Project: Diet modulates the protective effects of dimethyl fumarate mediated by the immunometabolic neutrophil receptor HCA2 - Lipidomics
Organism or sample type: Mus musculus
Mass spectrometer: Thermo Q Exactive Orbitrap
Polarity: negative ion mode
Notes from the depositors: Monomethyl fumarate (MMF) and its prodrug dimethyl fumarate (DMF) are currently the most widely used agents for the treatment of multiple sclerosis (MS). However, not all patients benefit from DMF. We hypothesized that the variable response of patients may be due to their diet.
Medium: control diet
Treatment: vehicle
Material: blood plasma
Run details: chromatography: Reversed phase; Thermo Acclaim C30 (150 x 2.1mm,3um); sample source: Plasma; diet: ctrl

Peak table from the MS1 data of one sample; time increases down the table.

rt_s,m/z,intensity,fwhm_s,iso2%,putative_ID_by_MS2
504,918.548,8.1e6,21,15,
504,814.561,3.1e6,21,-,PC 35:3; C43H80NO8P [M+HCOO]-
504,1606.105,9.4e5,12,50,
507,850.561,3.6e8,15,16,PC 38:6; C46H80NO8P [M+HCOO]-
507,747.566,9.2e7,15,11,
507,790.539,3.6e7,15,14,
507,687.544,3.2e7,15,9,
507,1656.120,2.4e7,12,57,
507,1553.125,1.3e7,15,55,
507,828.564,4.8e6,15,10,
507,1724.106,3.8e6,15,59,
507,2461.669,3.8e6,12,-,
507,864.575,3.5e6,15,18,PC 38:6; C46H80NO8P [M+CH3COO]-
507,815.558,2.7e6,18,-,
507,2358.676,2.7e6,12,-,
507,1621.113,2.5e6,15,48,
507,894.587,1.5e6,15,22,
507,2529.653,1.3e6,15,102,
507,2426.662,9.7e5,15,-,
507,840.533,9.0e5,18,45,
507,2255.684,8.9e5,12,-,
507,761.584,8.7e5,15,-,
510,1450.131,1.8e6,12,58,
510,714.553,1.3e6,15,-,C40H77NO9 [M-H]-
510,760.558,7.5e5,12,-,
512,1682.134,3.9e6,12,55,
512,860.537,1.9e6,15,-,
512,750.529,1.7e6,15,19,C38H76NO8P [M+HCOO]-
512,884.538,1.5e6,15,-,
512,1579.142,1.1e6,12,52,
516,876.576,4.6e7,18,17,PC 40:7; C48H82NO8P [M+HCOO]-
516,816.555,4.0e6,15,14,
516,1750.119,1.0e6,15,70,
519,782.639,3.4e7,13,12,
519,722.617,8.6e6,17,10,
519,796.514,6.7e6,13,14,
519,944.564,2.5e6,16,15,C50H84NNaO12P-
519,781.632,1.6e6,10,-,
519,1588.194,1.5e6,13,-,
519,1398.810,1.3e6,17,-,
519,1012.551,8.1e5,13,-,
522,822.530,4.4e6,17,-,
522,753.542,3.9e6,17,13,
522,850.619,2.3e6,21,-,
522,836.582,1.1e6,14,-,
526,776.545,2.1e7,18,13,
526,871.534,5.0e6,14,-,PI 37:4; C46H81O13P [M-H]-
526,716.524,3.5e6,18,-,
526,773.581,3.0e6,18,10,SM 36:2;O2; C41H81N2O6P [M+HCOO]-
526,962.535,1.3e6,19,-,
526,627.500,1.2e6,11,-,
526,713.560,8.1e5,18,-,
526,1626.095,7.3e5,15,-,
530,762.508,2.0e7,15,11,PE 38:6; C43H74NO8P [M-H]-
530,1558.104,2.4e6,11,-,
530,1546.075,1.3e6,11,-,
530,1632.114,1.0e6,15,-,
530,902.592,8.8e5,19,-,C51H85NO10P-
530,1564.198,8.7e5,18,-,
533,826.561,4.6e8,15,14,
533,766.539,5.6e7,15,12,
533,1608.120,4.1e7,15,50,
533,894.548,8.3e6,19,15,
533,2389.671,6.7e6,15,107,
533,840.575,5.0e6,15,-,
533,1676.108,4.4e6,15,57,
533,772.514,2.8e6,15,-,
533,870.587,1.7e6,15,-,
533,2457.657,1.6e6,15,-,
533,2304.663,1.1e6,11,-,
533,767.486,8.2e5,15,-,
533,827.630,7.3e5,15,-,
533,1744.093,7.3e5,15,59,
537,740.547,3.7e7,18,-,
537,1634.134,1.2e7,14,51,
537,788.524,4.0e6,14,-,PE 40:7; C45H76NO8P [M-H]-
537,739.541,2.4e6,14,-,
537,698.558,2.4e6,11,-,
537,2415.683,2.2e6,11,104,
537,1702.123,1.4e6,11,-,
537,2483.669,8.5e5,11,-,
540,852.576,9.8e7,17,16,PC 38:5; C46H82NO8P [M+HCOO]-
540,792.556,7.8e6,17,-,C45H79NO8P-
540,864.576,2.9e6,14,-,C48H83NO10P-
540,920.564,2.5e6,11,-,
540,1661.157,2.2e6,14,-,
540,1652.112,1.6e6,11,-,
540,866.590,1.2e6,14,-,C48H85NO10P-
540,2365.669,9.0e5,21,-,
540,2435.667,7.8e5,11,-,
540,847.534,7.4e5,14,-,
544,1584.120,1.0e7,13,-,
544,1611.134,8.3e6,24,-,
544,2341.670,2.1e6,16,-,
544,1498.106,7.7e5,15,-,
547,802.561,7.2e8,15,13,
547,742.540,1.1e8,15,11,
547,1560.121,1.0e8,15,46,
547,2317.672,1.8e7,15,107,
547,816.576,6.3e6,15,21,PC 34:2; C42H80NO8P [M+CH3COO]-
547,1628.106,4.4e6,18,48,
547,846.586,3.0e6,15,20,
547,2385.660,1.9e6,15,93,
547,743.488,1.8e6,15,-,C40H72O10P-
547,1575.141,1.5e6,12,-,
547,257.637,1.0e6,12,-,
547,801.963,8.6e5,15,-,
547,257.748,7.1e5,12,-,
549,870.548,8.0e6,25,14,
549,804.522,5.4e6,23,-,
549,830.534,5.0e6,12,-,
549,798.530,2.5e6,23,-,
549,948.493,1.6e6,12,25,
549,749.582,1.4e6,18,-,SM 34:0;O2; C39H81N2O6P [M+HCOO]-
549,859.534,1.3e6,15,-,PI 36:3; C45H81O13P [M-H]-
549,792.528,1.1e6,15,54,
552,1586.134,1.6e7,19,46,
552,909.550,7.1e6,12,16,PI 40:6; C49H83O13P [M-H]-
552,2343.685,4.1e6,18,99,
552,722.513,2.4e6,9,-,
552,834.565,1.2e6,16,-,
556,738.509,2.1e7,13,12,PE 36:4; C41H74NO8P [M-H]-
556,768.556,1.4e7,16,11,C43H80NO8P [M-H]-
556,1496.068,1.1e6,11,-,
556,2411.674,1.0e6,19,96,
556,806.495,7.5e5,14,-,
559,828.576,1.1e8,19,14,C44H82NO8P [M+HCOO]-
559,1613.154,3.7e6,14,19,
559,1654.124,2.7e6,19,55,
559,2370.704,1.6e6,25,51,
559,806.532,1.3e6,35,-,
563,896.564,4.2e6,20,14,
563,835.534,2.8e6,16,15,PI 34:1; C43H81O13P [M-H]-
563,1722.112,1.0e6,13,56,
563,1680.140,9.9e5,13,62,
563,876.577,9.4e5,20,-,
563,1522.085,9.1e5,13,46,
566,764.524,1.1e7,16,-,C43H76NO8P [M-H]-
566,864.577,4.6e6,16,-,
566,780.520,2.5e6,16,-,
566,938.537,1.4e6,16,-,
566,964.551,1.3e6,16,-,
566,761.582,1.0e6,16,-,
566,832.511,8.0e5,13,-,
568,1623.148,7.8e5,12,54,
572,714.509,8.6e6,17,11,PE 34:2; C39H74NO8P [M-H]-
572,1550.208,5.0e6,14,39,
572,865.588,4.4e6,24,15,
572,1555.164,2.1e6,13,-,
572,1618.195,1.6e6,10,-,
572,933.579,1.2e6,13,-,
572,1649.168,8.8e5,21,47,
575,797.605,1.3e8,14,12,
575,737.584,1.8e7,14,12,
575,796.599,8.3e6,14,-,
575,836.581,3.5e6,18,-,
575,1581.180,3.3e6,18,49,
575,1706.145,1.9e6,21,56,
575,1643.109,1.4e6,18,53,
575,2391.753,1.3e6,11,-,
575,736.577,1.2e6,14,-,
575,811.620,1.1e6,14,-,
575,1605.181,8.9e5,18,84,
579,885.551,4.0e8,14,16,
579,852.577,2.1e7,18,-,PC 38:5; C46H82NO8P [M+HCOO]-
579,1772.105,1.2e7,14,64,
579,1638.154,1.0e7,14,44,
579,953.538,8.9e6,17,17,
579,1669.127,8.7e6,14,56,
579,790.562,4.0e6,17,52,
579,1794.087,2.2e6,17,59,
579,1693.127,2.1e6,14,77,
579,862.597,1.3e6,17,-,C49H85NO9P-
579,1637.152,1.3e6,14,-,
579,2421.723,1.2e6,14,105,
579,2524.699,1.1e6,14,-,
579,2555.669,1.0e6,12,-,
579,2548.690,7.6e5,17,-,
579,2546.681,7.5e5,14,-,
583,746.514,1.1e7,18,13,
583,740.524,4.6e6,14,-,PE 36:3; C41H76NO8P [M-H]-
583,1737.114,1.4e6,17,55,
583,343.995,1.0e6,31,-,
586,854.592,1.5e7,24,15,
586,810.567,4.2e6,17,-,
586,1021.525,1.4e6,21,19,
586,911.566,1.2e6,21,-,
586,794.571,1.1e6,27,-,
586,756.519,8.2e5,17,-,
589,772.530,2.6e6,13,16,
589,922.580,1.0e6,20,17,
589,964.553,8.8e5,30,-,
589,782.534,7.1e5,21,-,
593,861.551,4.6e7,16,15,
593,840.578,1.1e7,16,-,PC 37:4; C45H82NO8P [M+HCOO]-
593,929.539,3.9e6,16,14,C46H83NaO15P-
593,851.630,1.9e6,16,12,
593,780.556,1.0e6,16,-,
593,908.565,9.0e5,16,-,C47H84NNaO12P-
593,1646.131,7.8e5,13,-,
596,997.526,1.3e6,14,18,
596,810.531,9.8e5,14,-,
596,1065.514,7.0e5,14,-,
599,709.554,6.3e6,16,10,
599,777.541,8.4e5,13,-,
603,848.547,2.1e6,15,-,
603,764.525,1.1e6,15,-,PE 38:5; C43H76NO8P [M-H]-
609,812.583,1.3e7,15,14,
609,786.567,2.0e6,19,-,
609,752.561,1.8e6,15,9,
609,880.570,1.1e6,13,17,
611,816.578,2.7e7,19,13,PC 35:2; C43H82NO8P [M+HCOO]-
611,838.598,8.6e6,16,13,
611,722.515,7.5e6,16,11,C41H74NO7P [M-H]-
611,756.556,3.2e6,19,11,C42H80NO8P [M-H]-
611,884.565,2.7e6,15,-,C45H84NNaO12P-
611,952.552,1.5e6,15,16,
611,906.585,8.8e5,12,13,
611,1020.540,8.2e5,15,-,
615,473.400,3.0e7,13,6,
615,842.592,2.8e6,20,-,
615,519.406,2.7e6,13,-,
615,790.503,9.3e5,13,-,
618,748.530,3.5e6,29,-,C43H75NO7P-
618,1082.555,1.3e6,21,-,
618,1650.174,8.3e5,14,53,
622,818.571,1.1e7,16,15,C47H82NO8P [M-H]-
622,946.580,1.0e7,18,17,C50H86NNaO12P-
622,1712.184,7.9e6,11,64,
622,1781.174,3.6e6,11,-,
622,1014.567,2.7e6,14,-,
622,904.607,1.7e6,14,21,
622,868.565,7.8e5,14,-,
625,878.593,1.5e8,18,17,PC 40:6; C48H84NO8P [M+HCOO]-
625,775.598,1.2e7,16,12,SM 36:1;O2; C41H83N2O6P [M+HCOO]-
625,887.566,1.2e7,16,16,PI 38:3; C47H85O13P [M-H]-
625,788.582,5.1e6,19,13,
625,1612.150,3.2e6,16,-,
625,715.576,3.1e6,16,10,
625,582.510,1.7e6,12,-,
625,892.608,1.5e6,18,-,
625,1680.140,1.2e6,16,64,
625,1609.190,1.1e6,16,53,
625,1722.163,8.0e5,16,-,
625,728.561,7.5e5,19,-,
629,778.561,3.9e7,15,12,
629,824.545,8.6e6,17,-,
629,718.540,6.6e6,15,12,
629,1452.858,1.7e6,15,-,
629,846.548,1.6e6,15,-,
629,1706.156,1.3e6,17,-,
629,815.601,7.6e5,15,-,
633,1638.167,4.1e6,14,-,
633,1538.136,3.5e6,14,41,
633,1426.841,2.5e6,14,37,
633,2397.731,9.4e5,14,106,
633,2297.708,7.9e5,14,81,
633,1584.118,7.2e5,17,56,
637,804.577,3.5e8,18,13,
637,744.555,4.8e7,18,11,
637,1564.152,3.2e7,18,48,
637,2323.720,5.5e6,18,102,
637,698.513,1.9e6,14,-,
637,848.603,1.5e6,18,15,
637,745.503,8.2e5,18,-,
639,872.564,1.0e7,18,15,
639,1632.138,6.2e6,18,51,
639,818.594,3.1e6,13,-,
639,2391.706,2.4e6,18,91,
639,940.551,1.9e6,21,14,
639,1700.127,1.8e6,18,48,
639,724.529,1.7e6,18,13,C41H76NO7P [M-H]-
639,804.640,1.2e6,18,-,
639,794.544,9.9e5,14,44,
639,2459.691,8.5e5,13,99,
643,1590.167,3.2e6,17,52,
643,899.566,2.4e6,17,-,PI 39:4; C48H85O13P [M-H]-
643,1658.155,1.1e6,13,72,
643,2349.736,8.0e5,13,97,
643,1768.114,7.5e5,18,48,
647,1478.872,2.9e6,14,41,
647,827.628,1.6e6,14,9,SM 40:3;O2; C45H87N2O6P [M+HCOO]-
647,2373.735,9.9e5,11,-,
647,2400.751,8.5e5,18,-,
647,1750.146,7.0e5,20,-,
650,1614.167,9.0e6,13,-,
650,790.540,5.9e6,13,12,PE 40:6; C45H78NO8P [M-H]-
650,800.546,3.7e6,17,-,
650,1682.156,2.3e6,13,-,
650,2423.749,2.0e6,10,-,
653,854.593,3.7e8,17,15,PC 38:4; C46H84NO8P [M+HCOO]-
653,794.571,3.4e7,17,13,
653,1664.185,3.2e7,14,58,
653,1732.171,5.2e6,17,57,
653,2473.764,4.8e6,14,-,
653,868.607,3.6e6,17,20,C47H86NO8P [M+HCOO]-
653,2541.749,1.6e6,17,-,
653,898.618,1.5e6,17,13,
653,844.565,1.2e6,17,33,
653,801.612,1.2e6,17,-,C43H85N2O6P [M+HCOO]-
653,2449.765,9.7e5,14,106,
657,922.580,1.1e7,20,19,C48H86NNaO12P-
657,832.552,5.2e6,14,-,
657,1800.157,1.7e6,17,60,
657,1690.199,1.3e6,20,59,
661,880.607,1.2e7,20,16,PC 40:5; C48H86NO8P [M+HCOO]-
661,990.567,2.7e6,17,18,
661,1452.857,1.2e6,16,39,
661,1058.553,8.2e5,10,-,
661,1868.144,7.5e5,10,42,
661,820.590,7.3e5,14,-,
664,887.565,5.4e6,16,-,PI 38:3; C47H85O13P [M-H]-
664,853.645,2.4e6,16,-,
664,1708.172,2.2e6,13,64,
664,716.524,1.4e6,16,-,PE 34:1; C39H76NO8P [M-H]-
664,1776.159,9.8e5,10,59,
664,748.530,9.4e5,23,-,
666,1640.183,8.1e6,12,77,
666,2426.767,3.0e6,12,65,
666,1590.169,1.2e6,19,-,
666,2494.753,7.9e5,12,65,
670,830.593,6.1e8,19,14,PC 36:2; C44H84NO8P [M+HCOO]-
670,1616.184,7.9e7,16,51,
670,770.571,7.1e7,19,12,
670,2401.766,1.3e7,16,-,
670,844.607,5.9e6,19,15,PC 36:2; C44H84NO8P [M+CH3COO]-
670,771.518,1.1e6,19,-,
670,266.981,7.5e5,13,-,
673,874.617,2.2e6,19,15,
673,830.528,2.1e6,19,-,
673,820.563,1.6e6,29,45,
673,830.487,1.5e6,16,-,
673,1630.198,9.1e5,13,56,
673,830.722,7.9e5,16,-,
676,898.580,1.3e7,29,16,C46H86NNaO12P-
676,1684.172,7.4e6,22,59,
676,2469.751,2.5e6,22,-,
680,1552.132,3.0e6,15,56,
680,862.597,1.9e6,19,-,C49H85NO9P-
680,2337.714,8.0e5,9,100,
680,2537.737,7.8e5,25,-,
682,766.541,2.5e7,12,12,
682,1752.158,2.1e6,19,57,
682,834.527,1.5e6,16,15,
682,1620.108,8.9e5,13,59,
686,966.568,3.5e6,25,17,
686,863.566,3.0e6,13,15,PI 36:1; C45H85O13P [M-H]-
686,834.566,2.6e6,16,15,
686,1466.874,1.5e6,16,40,
686,1820.146,9.9e5,19,56,
689,808.552,3.7e6,16,14,
689,1034.556,1.8e6,22,20,
692,892.609,2.0e6,19,16,PC 41:6; C49H86NO8P [M+HCOO]-
692,1102.543,1.0e6,19,17,
695,471.385,1.3e6,16,-,
695,1498.902,1.0e6,13,40,
695,762.568,7.7e5,20,-,
695,789.616,7.5e5,16,12,SM 37:1;O2; C42H85N2O6P [M+HCOO]-
698,840.614,1.5e6,20,13,
698,1440.860,1.4e6,16,36,
702,742.542,1.4e7,13,12,
702,810.529,2.0e6,13,13,
702,750.546,1.1e6,16,13,
702,906.625,8.4e5,16,17,PC 42:6; C50H88NO8P [M+HCOO]-
702,878.516,7.7e5,13,21,
704,880.609,7.9e6,17,21,
704,948.596,9.0e5,17,24,
708,856.610,7.1e7,17,15,
708,924.597,6.7e6,19,16,
708,796.588,5.8e6,17,13,C45H84NO8P [M-H]-
708,818.594,5.1e6,20,18,
708,864.613,2.3e6,17,-,
708,1668.217,2.3e6,17,56,
708,1736.204,1.4e6,17,56,
708,1804.190,8.2e5,17,69,
712,774.546,1.8e7,14,14,C45H77NO7P-
712,992.584,2.9e6,23,19,
712,842.534,2.2e6,17,16,
712,1060.572,1.4e6,28,21,
712,1586.153,9.5e5,14,57,
712,841.647,8.1e5,17,15,C47H90N2O8P-
712,910.521,7.9e5,17,17,
715,784.552,1.6e6,17,13,
715,834.605,1.2e6,19,12,
715,1128.560,8.2e5,28,23,
718,764.584,2.7e6,18,13,
718,810.567,1.7e6,16,15,
718,838.599,1.5e6,19,-,
724,790.600,4.5e6,20,13,
727,868.610,5.5e6,17,19,PC 39:4; C47H86NO8P [M+HCOO]-
727,936.599,8.1e5,17,-,
734,768.558,1.0e6,14,-,PE 38:3; C43H80NO8P [M-H]-
735,844.552,1.8e6,11,14,
735,912.540,9.7e5,11,15,
735,980.527,7.3e5,11,15,
738,776.564,9.2e6,14,14,
740,786.568,9.2e5,16,-,
743,814.600,7.9e5,18,-,
746,1480.893,2.9e7,16,40,
746,844.610,1.9e7,16,15,PC 37:2; C45H86NO8P [M+HCOO]-
